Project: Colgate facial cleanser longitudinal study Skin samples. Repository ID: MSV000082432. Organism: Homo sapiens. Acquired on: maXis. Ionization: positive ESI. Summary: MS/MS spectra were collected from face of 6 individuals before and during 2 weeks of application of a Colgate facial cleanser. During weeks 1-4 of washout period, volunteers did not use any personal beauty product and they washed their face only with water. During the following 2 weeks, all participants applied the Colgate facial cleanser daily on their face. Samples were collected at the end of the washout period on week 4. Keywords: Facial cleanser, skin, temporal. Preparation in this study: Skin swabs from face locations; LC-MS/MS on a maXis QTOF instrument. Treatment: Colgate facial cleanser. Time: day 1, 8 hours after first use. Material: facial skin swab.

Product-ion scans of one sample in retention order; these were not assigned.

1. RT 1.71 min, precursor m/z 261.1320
m/z,intensidade [%]
86.0980,15
105.0669,10
113.0602,10
169.0764,9
183.0921,8
187.1350,6
188.0672,5
198.1163,8
205.0910,5
209.1559,9
221.1557,11
225.1091,4
227.1656,9
243.0474,9
244.1043,11
244.1687,13
259.1397,12
261.1331,100

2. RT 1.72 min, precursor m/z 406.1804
m/z,intensidade [%]
137.0581,18
161.0857,24
165.0663,20
165.0882,17
183.1109,100
184.1211,17
195.1189,26
205.0912,36
207.1029,16
211.1118,18
221.0907,23
229.1201,32
239.1113,65
241.1079,18
299.1441,18
303.0888,22
343.3727,21
377.1555,33

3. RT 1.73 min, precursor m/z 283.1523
m/z,intensidade [%]
163.0754,17
165.0552,17
172.1381,19
179.1052,14
195.1714,10
205.1944,10
206.1956,11
219.0574,16
225.1115,12
226.2308,20
236.9351,17
243.2387,19
257.2546,19
275.2521,22
283.1497,100

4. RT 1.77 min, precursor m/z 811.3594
m/z,intensidade [%]
195.0996,9
211.1182,16
239.1267,10
246.0563,10
252.1438,10
267.1543,8
332.1836,12
381.0279,8
413.1781,15
453.2542,11
453.9767,9
467.1748,10
536.2387,16
537.2493,12
563.9891,10
637.2814,10
665.3160,16
811.3575,100

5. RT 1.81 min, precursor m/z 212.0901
m/z,intensidade [%]
105.0335,9
144.9534,12
149.0575,21
149.8441,4
150.0616,21
163.0693,13
165.8701,8
167.2133,4
170.1115,13
185.0117,11
191.0241,12
193.0860,14
195.1120,16
212.0923,100

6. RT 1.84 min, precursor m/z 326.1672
m/z,intensidade [%]
84.0443,16
101.0595,18
126.0759,23
133.0750,17
145.0819,16
152.0929,19
156.0770,17
159.0763,20
166.1073,24
197.0107,20
209.1095,16
219.1448,22
229.1576,21
234.1641,22
239.1024,17
265.1577,19
323.1445,17
326.1659,100

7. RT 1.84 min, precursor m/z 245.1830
m/z,intensidade [%]
86.0277,21
101.0607,27
118.0880,21
121.0977,16
132.0282,28
163.0317,17
170.0241,19
181.1142,13
184.1264,15
211.0966,14
227.1015,16
227.1296,20
228.1169,18
245.1840,100

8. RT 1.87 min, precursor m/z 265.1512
m/z,intensidade [%]
97.0630,47
104.0518,92
105.0659,70
120.0846,86
137.0946,100
152.9586,51
160.9909,67
161.0965,49
163.1477,70
165.1008,50
166.0857,53
196.9800,60
205.1895,70
211.1025,52
219.1742,71
247.2392,97
249.1462,76
249.1812,74

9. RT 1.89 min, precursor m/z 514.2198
m/z,intensidade [%]
102.0548,13
110.0723,17
130.0525,10
148.0608,60
183.1115,48
211.1084,29
217.0835,17
235.0922,100
236.0928,23
239.1121,9
267.1126,14
269.1223,9
309.0965,9
337.1028,11
337.1594,9
447.1868,8
485.1993,8
508.2627,10

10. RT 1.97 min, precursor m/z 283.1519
m/z,intensidade [%]
85.0998,95
89.0638,71
103.0767,55
110.0696,100
122.0559,65
141.0892,53
149.1055,85
183.0991,76
191.1708,68
205.1295,69
223.0939,73
225.1073,67
238.2278,76
248.1351,64
249.2251,92
265.1542,96
266.1459,78
267.1230,55

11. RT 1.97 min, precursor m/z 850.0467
m/z,intensidade [%]
227.9320,5
236.9656,4
245.9482,7
291.0850,7
319.9431,4
340.9945,4
431.9524,8
501.1761,5
543.9569,5
583.9856,4
635.9785,4
655.9835,5
675.9852,12
807.9993,100
809.0095,17
850.0428,34

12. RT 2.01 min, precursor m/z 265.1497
m/z,intensidade [%]
104.0555,10
113.0622,7
120.0833,26
121.0821,10
133.1004,9
159.0817,7
166.0848,20
177.1227,9
181.0987,7
193.0873,10
197.0386,8
207.1560,7
229.1052,8
235.1250,7
247.1258,18
247.1554,12
263.1325,8
265.1523,100

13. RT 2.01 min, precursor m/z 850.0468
m/z,intensidade [%]
451.9607,4
474.9502,5
501.1486,6
563.9586,13
655.9665,7
675.9738,11
808.0031,100
809.0287,9
850.0544,38

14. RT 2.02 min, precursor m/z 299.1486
m/z,intensidade [%]
108.0797,24
120.0795,23
136.1162,24
153.0902,21
177.1081,17
181.0827,27
203.1047,17
209.0848,23
239.2332,21
252.1636,21
255.0261,26
257.2381,21
258.2545,40
275.2568,27
283.1760,100
297.1234,41
297.2408,18
299.1461,39

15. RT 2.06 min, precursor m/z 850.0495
m/z,intensidade [%]
216.9489,6
248.9204,7
339.9324,5
357.9553,5
376.1532,6
379.1058,6
425.0822,5
502.1624,6
540.2122,5
543.1210,6
543.9651,5
544.0016,5
561.1323,8
635.9726,6
675.9757,8
807.9992,100
808.9925,12
850.0522,49

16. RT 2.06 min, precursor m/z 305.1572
m/z,intensidade [%]
127.0409,7
137.0601,49
138.0614,17
157.1315,6
171.0116,6
176.1105,9
188.0648,9
189.0473,6
242.0927,8
246.0745,5
260.1620,7
263.0568,6
270.1755,6
271.1252,6
288.1066,6
289.1125,7
303.0915,6
305.1544,100

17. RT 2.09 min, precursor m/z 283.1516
m/z,intensidade [%]
89.0619,15
110.0706,6
133.0863,8
141.0912,7
177.1048,6
208.0446,6
208.2208,6
209.1973,7
221.1158,7
231.1679,7
248.1425,6
259.1211,6
265.1414,9
265.2475,8
267.1847,8
281.1018,8
281.1383,7
283.1487,100

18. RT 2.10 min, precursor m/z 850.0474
m/z,intensidade [%]
153.0495,6
184.0723,6
232.9272,9
348.1798,7
368.9767,5
391.9426,6
411.9350,7
421.0933,6
431.9475,7
451.9671,6
543.9765,7
563.9658,10
655.9980,11
675.9897,15
695.9927,5
808.0005,100
809.0087,14
850.0392,54

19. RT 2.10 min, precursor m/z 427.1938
m/z,intensidade [%]
147.1134,22
149.0588,23
156.1121,26
177.0978,21
182.0610,24
189.1229,24
193.0879,32
209.0905,23
211.0897,23
211.1128,25
219.0781,25
233.0850,20
247.1372,32
251.1226,22
265.1459,100
281.0171,24
303.0845,24
411.1536,26

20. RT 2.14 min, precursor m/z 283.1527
m/z,intensidade [%]
122.0668,7
133.0839,8
135.0799,5
167.0681,6
167.1420,6
169.1178,7
179.1161,5
183.0935,6
205.0658,6
223.2108,6
225.2120,5
240.0950,7
243.2302,8
253.0822,11
263.1234,5
265.1466,6
281.1374,9
283.1508,100

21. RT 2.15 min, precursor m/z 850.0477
m/z,intensidade [%]
303.1217,4
501.1588,10
502.1605,4
505.1610,7
543.9520,4
563.9575,6
563.9793,5
675.9741,9
807.9980,100
809.0103,14
850.0546,12

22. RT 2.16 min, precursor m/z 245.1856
m/z,intensidade [%]
86.0950,75
87.0998,9
97.0615,10
132.1025,20
153.0067,7
153.0615,8
156.1071,6
167.1095,9
175.1100,16
182.0492,9
193.1232,12
196.9912,7
199.1804,9
209.1510,13
227.1312,7
228.9880,10
230.1645,10
245.1830,100

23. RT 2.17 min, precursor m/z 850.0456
m/z,intensidade [%]
233.1113,5
299.9321,14
319.9312,6
327.9932,7
359.9402,7
360.9598,5
370.1913,7
464.9921,5
501.1530,23
502.1631,7
543.9634,9
560.9608,5
583.9632,7
655.9644,5
675.9718,10
807.9984,100
809.0019,27
850.0453,54

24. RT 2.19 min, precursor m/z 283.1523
m/z,intensidade [%]
97.0633,5
111.0436,9
140.0300,7
163.1140,6
179.1055,5
187.1615,5
191.1083,7
205.1205,5
223.1996,7
224.0971,7
238.1192,6
238.1422,6
246.1255,6
265.1378,5
266.1450,6
267.1553,7
267.1894,6
283.1508,100

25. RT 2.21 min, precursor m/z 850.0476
m/z,intensidade [%]
168.0360,5
249.1518,6
299.9423,7
390.1201,6
411.9465,6
441.1633,6
442.0688,5
452.9426,5
501.1577,24
543.9642,11
563.9696,7
570.4343,5
655.9678,7
675.9884,9
807.9958,100
809.0127,21
809.9887,7
850.0424,37

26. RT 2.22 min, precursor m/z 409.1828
m/z,intensidade [%]
86.0965,16
148.0596,18
151.0374,18
181.0578,26
185.0399,38
185.0643,21
199.0995,19
225.1140,24
262.1577,18
277.1014,16
294.1725,16
298.1020,15
300.1210,19
361.0880,16
366.2024,21
391.1283,15
407.2192,23
409.1794,100

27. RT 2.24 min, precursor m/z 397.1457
m/z,intensidade [%]
84.0834,5
144.0840,6
145.0863,6
167.0699,11
168.0746,6
182.0433,6
183.0845,5
187.0786,7
234.0866,15
235.0966,11
312.1036,8
316.1646,6
337.1766,6
352.1826,7
353.1996,6
381.2263,5
395.1557,6
397.1447,100

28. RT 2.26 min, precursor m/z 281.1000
m/z,intensidade [%]
85.0280,46
97.9671,42
111.0832,45
123.0814,43
170.0563,65
183.0607,68
184.0728,61
185.0810,56
197.0825,59
204.0718,41
219.0626,40
219.0933,47
223.0967,58
253.1061,65
263.0903,90
265.1780,44
279.1200,52
281.1029,100

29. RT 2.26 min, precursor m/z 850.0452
m/z,intensidade [%]
185.0818,17
190.1256,15
246.1493,17
299.9415,17
329.9781,15
336.1025,15
358.9378,17
371.2095,14
411.9371,27
426.2944,16
501.1324,43
501.1770,27
656.0148,14
675.9620,22
676.0014,32
807.9725,100
808.9609,15
809.0068,16

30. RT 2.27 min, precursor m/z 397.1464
m/z,intensidade [%]
88.0426,60
165.0614,57
167.0784,100
215.1585,49
223.1037,49
227.1196,63
264.1469,58
265.0995,53
267.1740,59
271.1183,67
274.1992,52
279.0112,59
338.1814,57
345.1426,70
352.2059,68
357.2518,60
363.1461,53
395.2491,68
